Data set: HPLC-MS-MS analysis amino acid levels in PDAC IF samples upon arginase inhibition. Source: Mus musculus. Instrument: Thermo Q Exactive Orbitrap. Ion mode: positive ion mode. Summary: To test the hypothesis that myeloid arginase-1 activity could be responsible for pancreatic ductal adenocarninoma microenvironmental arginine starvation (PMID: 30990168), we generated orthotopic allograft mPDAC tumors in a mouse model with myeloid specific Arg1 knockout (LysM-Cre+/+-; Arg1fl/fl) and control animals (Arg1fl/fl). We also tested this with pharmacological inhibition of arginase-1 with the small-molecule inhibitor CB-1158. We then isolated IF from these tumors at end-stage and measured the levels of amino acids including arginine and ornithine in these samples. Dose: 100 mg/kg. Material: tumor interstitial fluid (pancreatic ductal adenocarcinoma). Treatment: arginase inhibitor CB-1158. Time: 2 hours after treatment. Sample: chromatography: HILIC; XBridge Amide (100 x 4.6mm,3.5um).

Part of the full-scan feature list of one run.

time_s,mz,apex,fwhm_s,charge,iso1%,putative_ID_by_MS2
439,160.133,6.7e6,7,1,8,
439,473.177,1.1e6,7,1,24,
441,166.086,1.1e8,6,1,9,C9H11NO2 [M+H]+
441,185.165,1.6e7,17,1,11,
441,327.140,1.5e7,7,1,10,
441,307.043,1.3e7,9,1,9,
441,188.070,1.1e7,10,1,11,
441,220.118,4.6e6,10,1,9,
441,199.180,3.0e6,10,1,11,
441,291.069,2.8e6,7,1,12,
441,64.016,2.2e6,7,-,-,
442,205.097,3.6e7,9,1,12,Tryptophan; C11H12N2O2 [M+H]+
442,129.105,1.9e7,10,-,-,
442,120.081,1.5e7,10,1,10,
442,175.110,8.9e6,10,-,-,
442,128.101,1.2e6,10,-,-,
443,176.113,1.2e8,8,-,-,
443,86.096,8.7e6,4,1,9,
443,229.154,8.9e5,14,1,12,
445,173.128,1.7e6,21,1,8,
446,133.105,1.6e7,18,1,2,
446,201.052,1.4e6,11,1,7,
448,132.102,2.3e8,18,1,0,
448,86.096,1.5e7,8,1,5,
448,112.896,8.1e5,37,-,-,
450,243.099,1.4e7,15,1,8,
450,265.081,3.1e6,15,1,7,
450,281.054,2.9e6,14,1,7,
450,374.193,1.3e6,13,1,12,
450,132.098,1.2e6,14,-,-,
450,150.977,9.9e5,30,-,-,
450,135.003,9.5e5,28,-,-,
450,153.090,8.4e5,18,-,-,
450,146.117,8.2e5,8,-,-,
452,218.138,3.8e7,10,1,11,
452,202.118,2.1e6,10,1,9,
452,122.081,1.0e6,47,-,-,
453,139.050,9.0e5,4,-,-,
455,244.092,2.9e6,9,1,8,
455,302.145,1.2e6,9,1,11,
